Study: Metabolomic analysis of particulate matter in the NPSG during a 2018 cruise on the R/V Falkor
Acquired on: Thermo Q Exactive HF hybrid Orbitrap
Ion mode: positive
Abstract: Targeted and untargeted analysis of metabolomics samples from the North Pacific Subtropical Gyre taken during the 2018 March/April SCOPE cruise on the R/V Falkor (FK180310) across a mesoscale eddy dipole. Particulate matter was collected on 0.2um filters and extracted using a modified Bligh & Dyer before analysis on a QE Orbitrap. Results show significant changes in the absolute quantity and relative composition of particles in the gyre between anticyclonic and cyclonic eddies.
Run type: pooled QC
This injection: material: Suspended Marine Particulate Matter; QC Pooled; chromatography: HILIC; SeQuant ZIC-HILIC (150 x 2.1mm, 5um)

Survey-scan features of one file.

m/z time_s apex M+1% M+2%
275.149 354 7.7e4 - -
167.107 355 2.6e5 - -
269.137 355 2.0e5 - -
257.139 355 1.8e5 - -
153.127 355 5.7e4 - -
136.051 356 1.9e5 - -
286.165 356 1.3e5 - -
150.059 356 9.7e4 - -
202.108 356 9.2e4 - -
167.143 356 6.5e4 - -
237.112 357 7.1e4 - -
259.118 357 6.1e4 - -
309.131 357 5.3e4 - -
155.107 359 2.8e5 - -
129.091 359 1.1e5 - -
300.181 359 7.6e4 - -
183.138 359 7.5e4 - -
172.116 359 7.2e4 - -
315.143 359 6.5e4 - -
169.050 359 5.7e4 - -
406.207 359 5.5e4 - -
222.134 359 1.7e5 - -
141.031 359 1.3e5 - -
281.138 359 6.9e4 - -
184.133 359 5.7e4 - -
166.071 359 4.9e4 - -
153.091 360 3.4e5 - -
239.128 360 1.6e5 - -
164.057 360 1.1e5 - -
106.066 360 1.0e5 - -
268.155 360 7.2e4 - -
111.067 360 7.1e4 - -
230.175 360 6.8e4 - -
97.040 360 6.5e4 - -
198.113 360 6.4e4 - -
225.149 361 1.0e5 - -
251.164 361 8.8e4 - -
139.143 363 2.0e5 - -
138.137 365 6.9e4 - -
162.929 366 5.9e4 - -
125.071 367 3.2e5 - -
241.144 367 2.0e5 - -
81.071 367 1.3e5 - -
122.071 367 1.1e5 - -
133.102 367 1.0e5 - -
247.167 367 9.4e4 - -
152.082 367 8.6e4 - -
147.092 367 8.6e4 - -
105.044 367 7.7e4 - -
183.113 367 7.4e4 - -
83.050 367 7.4e4 - -
157.170 367 7.4e4 - -
144.102 367 7.0e4 - -
278.212 367 6.3e4 - -
179.107 368 3.2e5 - -
276.144 368 2.5e5 - -
125.082 368 2.3e5 - -
119.086 368 1.9e5 - -
213.149 368 1.5e5 - -
355.174 368 7.2e4 - -
321.210 368 6.5e4 - -
284.149 368 6.5e4 - -
200.128 368 6.4e4 - -
362.254 368 5.7e4 - -
142.123 368 5.4e4 - -
225.208 369 1.2e5 - -
363.221 369 7.5e4 - -
381.231 369 6.7e4 - -
230.175 369 6.4e4 - -
225.112 370 1.8e5 - -
188.071 370 1.2e5 - -
464.286 370 8.4e4 - -
478.302 370 6.5e4 - -
167.118 370 6.3e4 - -
165.063 370 6.1e4 - -
383.205 370 6.0e4 - -
113.096 372 8.4e4 - -
222.149 372 7.9e4 - -
183.138 372 6.9e4 - -
218.103 372 6.0e4 - -
176.092 372 2.1e5 - -
205.090 372 1.5e5 - -
201.112 372 1.4e5 - -
151.035 372 1.3e5 - -
269.175 373 1.2e5 - -
205.097 373 9.1e4 - -
318.155 373 8.7e4 - -
264.181 373 8.5e4 - -
108.081 373 8.4e4 - -
295.190 373 6.7e4 - -
137.060 373 6.7e4 - -
278.196 373 6.4e4 - -
228.131 373 6.4e4 - -
406.280 373 6.3e4 - -
446.275 373 5.9e4 - -
119.069 373 5.8e4 - -
354.213 373 5.7e4 - -
202.922 374 6.2e4 - -
125.060 375 2.5e5 - -
275.149 375 6.9e4 - -
172.097 376 1.1e5 - -
167.143 376 6.1e4 - -
111.067 377 6.8e4 - -
111.040 377 6.7e4 - -
259.118 377 6.5e4 - -
151.076 378 1.1e5 - -
362.181 380 5.9e4 - -
385.221 380 5.9e4 - -
220.118 380 5.9e4 - -
182.118 380 5.7e4 - -
176.128 381 2.7e5 - -
103.087 381 6.5e4 - -
159.117 381 6.2e4 - -
105.043 381 6.2e4 - -
281.138 381 6.0e4 - -
396.223 381 6.0e4 - -
243.207 381 5.9e4 - -
321.211 381 5.6e4 - -
207.138 382 7.4e4 - -
179.143 382 6.8e4 - -
331.175 382 6.7e4 - -
232.118 382 5.9e4 - -
244.118 382 5.5e4 - -
139.086 382 5.3e4 - -
243.159 382 5.2e4 - -
225.079 383 2.1e5 - -
98.097 383 7.4e4 - -
322.223 383 6.5e4 - -
294.155 383 6.4e4 - -
256.155 383 5.3e4 - -
285.030 383 7.5e4 - -
201.025 384 8.4e4 - -
338.181 384 5.6e4 - -
199.097 386 1.7e5 - -
167.118 386 5.8e4 - -
167.143 386 5.7e4 - -
158.081 387 3.0e5 - -
244.093 387 8.2e4 - -
151.148 387 7.6e4 - -
153.128 387 6.9e4 - -
396.223 387 6.4e4 - -
271.190 387 6.0e4 - -
329.196 387 5.5e4 - -
97.040 387 5.2e4 - -
186.113 388 3.4e5 - -
112.051 388 2.3e5 - -
261.134 389 8.2e4 - -
244.191 389 6.7e4 - -
113.071 389 6.5e4 - -
244.935 389 6.2e4 - -
259.118 389 6.0e4 - -
284.149 391 6.4e4 - -
177.058 393 6.7e4 - -
84.081 393 5.9e4 - -
222.149 393 7.5e4 - -
126.041 393 6.2e4 - -
117.103 393 5.5e4 - -
162.929 394 6.0e4 - -
112.087 395 8.6e4 - -
101.080 395 6.5e4 - -
186.096 395 6.3e4 - -
87.056 395 5.5e4 - -
140.071 396 4.7e4 - -
215.092 398 9.1e4 - -
125.096 399 2.6e5 - -
174.113 399 2.3e5 - -
218.103 399 6.7e4 - -
259.118 399 5.7e4 - -
175.042 400 2.1e5 - -
198.113 400 1.0e5 - -
127.050 400 9.2e4 - -
153.041 400 8.0e4 - -
184.105 400 7.7e4 - -
214.108 400 7.4e4 - -
216.123 400 7.4e4 - -
357.191 400 7.0e4 - -
157.170 400 6.9e4 - -
143.070 400 6.7e4 - -
327.142 400 6.3e4 - -
278.196 400 6.3e4 - -
200.128 400 6.2e4 - -
190.013 401 9.7e4 - -
318.155 401 6.1e4 - -
127.112 401 5.2e4 - -
185.081 402 1.8e5 - -
256.079 402 1.5e5 - -
156.052 402 7.5e4 - -
141.054 402 5.8e4 - -
325.088 402 2.5e5 - -
285.145 402 1.9e5 - -
328.086 402 1.8e5 - -
110.035 402 8.8e4 - -
200.112 402 8.5e4 - -
161.096 402 8.5e4 - -
175.036 402 7.6e4 - -
169.069 402 6.7e4 - -
146.154 402 6.0e4 - -
373.093 402 5.3e4 - -
135.030 403 2.1e5 - -
125.082 403 1.8e5 - -
197.115 403 1.4e5 - -
138.028 403 1.1e5 - -
215.065 403 1.0e5 - -
216.107 403 8.3e4 - -
297.132 403 5.3e4 - -
153.102 404 7.1e4 - -
165.128 407 8.0e4 - -
432.260 407 7.5e4 - -
207.102 407 7.2e4 - -
434.275 407 7.1e4 - -
319.195 407 6.7e4 - -
105.045 407 6.4e4 - -
275.149 407 6.2e4 - -
88.040 407 6.0e4 - -
289.165 407 5.4e4 - -
141.091 408 3.0e5 - -
169.122 408 1.0e5 - -
424.254 408 7.2e4 - -
183.113 408 6.9e4 - -
207.138 408 6.3e4 - -
191.107 408 6.3e4 - -
141.139 408 6.3e4 - -
124.100 409 3.6e5 - -
75.056 409 3.3e5 - -
101.071 409 3.2e5 - -
103.087 409 2.2e5 - -
89.072 409 2.2e5 - -
126.066 409 2.0e5 - -
85.077 409 1.9e5 - -
127.087 409 1.8e5 - -
113.071 409 1.3e5 - -
112.087 409 1.2e5 - -
144.102 409 1.1e5 - -
327.142 409 6.5e4 - -
240.123 409 6.5e4 - -
295.153 409 6.4e4 - -
182.118 409 5.8e4 - -
82.538 409 5.4e4 - -
219.990 410 8.8e4 - -
184.097 410 7.0e4 - -
172.181 410 6.5e4 - -
147.092 410 5.9e4 - -
149.100 411 2.5e5 - -
253.105 411 7.7e4 - -
230.175 411 5.9e4 - -
147.984 412 9.0e4 - -
168.102 412 1.8e5 - -
85.065 412 7.4e4 - -
167.054 413 1.6e5 - -
206.139 413 1.3e5 - -
122.032 413 1.3e5 - -
300.181 413 7.1e4 - -
295.191 413 6.2e4 - -
168.069 414 1.9e5 - -
103.956 414 9.1e4 - -
245.139 414 7.1e4 - -
278.197 414 7.0e4 - -
232.118 414 6.3e4 - -
220.118 414 6.2e4 - -
130.967 414 5.2e4 - -
184.105 414 5.0e4 - -
189.124 415 1.5e5 - -
85.029 415 8.7e4 - -
398.995 415 6.0e4 - -
167.143 415 5.7e4 - -
111.044 416 1.8e5 - -
174.096 416 7.6e4 - -
322.223 416 6.4e4 - -
402.249 416 6.2e4 - -
358.223 416 6.0e4 - -
310.186 417 7.9e4 - -
116.119 417 7.5e4 - -
244.935 417 7.0e4 - -
130.050 417 6.7e4 - -
297.132 417 6.3e4 - -
144.085 420 1.2e5 - -
259.118 420 7.3e4 - -
143.070 420 6.5e4 - -
84.081 420 6.3e4 - -
101.080 420 6.1e4 - -
184.097 420 5.9e4 - -
363.221 420 5.1e4 - -
434.239 421 7.0e4 - -
125.130 421 6.1e4 - -
244.191 421 5.7e4 - -
147.092 422 5.8e4 - -
140.071 422 5.6e4 - -
143.067 423 5.5e4 - -
80.132 424 2.9e5 - -
143.011 424 7.7e4 - -
195.975 424 7.1e4 - -
127.076 425 2.5e5 - -
190.108 425 2.3e5 - -
158.154 425 1.8e5 - -
155.070 425 1.8e5 - -
185.117 425 1.8e5 - -
364.197 425 1.7e5 - -
264.144 425 1.6e5 - -
198.124 425 1.6e5 - -
339.345 425 1.6e5 - -
258.134 425 1.6e5 - -
171.065 425 1.6e5 - -
213.112 425 1.5e5 - -
352.197 425 1.5e5 - -
313.001 425 1.4e5 - -
194.085 425 1.2e5 - -
306.155 425 1.1e5 - -
140.021 425 1.1e5 - -
157.029 425 1.1e5 - -
313.996 425 1.0e5 - -
211.097 425 1.0e5 - -
96.958 425 1.0e5 - -
327.142 425 1.0e5 - -
292.139 425 9.7e4 - -
209.154 425 9.1e4 - -
404.228 425 9.0e4 - -
103.087 425 8.9e4 - -
318.155 425 8.8e4 - -
221.024 425 8.7e4 - -
285.030 425 8.5e4 - -
346.186 425 8.1e4 - -
226.144 425 8.1e4 - -
244.118 425 7.7e4 - -
173.081 425 7.1e4 - -
381.231 425 7.1e4 - -
396.223 425 7.0e4 - -
273.170 425 6.9e4 - -
113.071 425 6.6e4 - -
260.186 425 6.6e4 - -
179.054 425 6.4e4 - -
188.092 425 5.9e4 - -
476.286 425 5.9e4 - -
299.186 425 5.8e4 - -
191.074 426 1.9e5 - -
228.135 426 8.3e4 - -
373.094 426 6.8e4 - -
222.149 426 6.1e4 - -
237.987 426 6.0e4 - -
295.190 426 4.7e4 - -
229.107 427 8.6e4 - -
268.155 427 6.1e4 - -
311.147 427 6.0e4 - -
362.181 427 5.9e4 - -
284.150 427 5.3e4 - -
253.180 428 7.0e4 - -
149.133 428 6.5e4 - -
140.038 428 5.4e4 - -
294.155 429 7.2e4 - -
139.086 429 5.7e4 - -
159.117 430 6.5e4 - -
167.143 430 4.9e4 - -
182.024 431 8.0e4 - -
140.071 431 5.8e4 - -
157.086 433 1.9e5 - -
275.149 433 6.6e4 - -
169.069 433 6.5e4 - -
181.086 434 1.6e5 - -
253.105 434 7.4e4 - -
297.132 434 5.7e4 - -
188.092 434 5.6e4 - -
111.067 434 5.5e4 - -
381.230 434 4.9e4 - -
146.081 435 2.3e5 - -
182.078 435 1.1e5 - -
142.055 435 7.6e4 - -
244.191 435 6.3e4 - -
73.077 435 5.7e4 - -
134.081 435 4.9e4 - -
172.116 436 9.9e4 - -
250.129 436 9.7e4 - -
267.121 436 6.8e4 - -
237.112 436 5.6e4 - -
227.091 436 5.5e4 - -
87.056 436 5.4e4 - -
128.071 437 9.8e4 - -
218.103 437 6.7e4 - -
143.070 437 6.4e4 - -
402.249 437 5.8e4 - -
156.079 438 8.8e4 - -
151.148 438 7.0e4 - -
207.138 438 5.8e4 - -
220.154 438 4.8e4 - -
178.108 439 2.7e5 - -
149.023 439 1.8e5 - -
165.064 439 6.7e4 - -
258.170 439 5.5e4 - -
167.071 440 1.1e5 - -
189.098 440 8.5e4 - -
191.107 440 6.9e4 - -
183.113 440 6.6e4 - -
172.072 440 6.3e4 - -
83.050 440 6.1e4 - -
251.164 440 6.0e4 - -
167.047 440 5.9e4 - -
97.040 440 5.1e4 - -
142.086 441 7.2e4 - -
84.045 441 6.8e4 - -
247.167 441 6.2e4 - -
96.045 441 5.2e4 - -
271.191 441 5.0e4 - -
